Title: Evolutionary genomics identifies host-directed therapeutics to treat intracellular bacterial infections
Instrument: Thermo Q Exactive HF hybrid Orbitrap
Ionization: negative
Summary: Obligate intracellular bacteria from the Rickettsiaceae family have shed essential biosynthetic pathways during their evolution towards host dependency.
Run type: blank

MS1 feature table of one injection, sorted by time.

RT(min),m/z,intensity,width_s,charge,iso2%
1.32,595.3138,2.6e5,2,-,-
1.32,337.1845,2.3e5,4,-,-
1.32,74.2899,2.0e5,3,-,-
1.32,484.0865,1.8e5,3,-,-
1.32,419.0153,1.4e5,3,-,-
1.32,267.8742,1.4e5,3,-,-
1.33,167.0712,1.2e5,2,-,-
1.33,68.0141,9.2e4,2,-,-
1.34,283.1374,3.2e5,2,-,-
1.34,287.1498,1.9e5,2,-,-
1.34,191.8550,1.2e5,3,-,-
1.34,170.8708,1.0e5,2,-,-
1.34,166.8332,7.6e4,3,-,-
1.34,93.0345,6.5e5,2,-,-
1.34,164.8360,5.7e5,4,-,-
1.34,176.9979,4.4e5,2,-,-
1.34,255.8220,3.4e5,3,-,-
1.34,223.0646,1.9e5,2,-,-
1.34,141.8680,1.3e5,3,-,-
1.34,226.9202,1.0e5,2,-,-
1.34,324.1719,9.0e4,3,-,-
1.34,126.8808,8.0e4,2,-,-
1.34,205.8396,6.9e4,2,-,-
1.34,143.8650,6.9e4,2,-,-
1.34,215.8683,6.3e4,2,-,-
1.34,423.0088,6.0e4,5,-,-
1.35,251.0959,4.7e5,2,-,-
1.35,79.9573,3.8e5,4,-,-
1.35,257.8191,3.7e5,3,-,-
1.35,361.9689,3.6e5,2,-,-
1.35,130.9924,3.3e5,5,-,-
1.35,423.0295,3.2e5,2,-,-
1.35,193.0869,3.2e5,3,-,-
1.35,194.9885,2.6e5,6,-,-
1.35,363.9659,2.0e5,2,-,-
1.35,283.1550,1.9e5,2,-,-
1.35,371.9979,1.9e5,2,-,-
1.35,92.9957,1.4e5,4,-,-
1.35,79.9557,1.2e5,3,-,-
1.35,388.9878,1.2e5,2,-,-
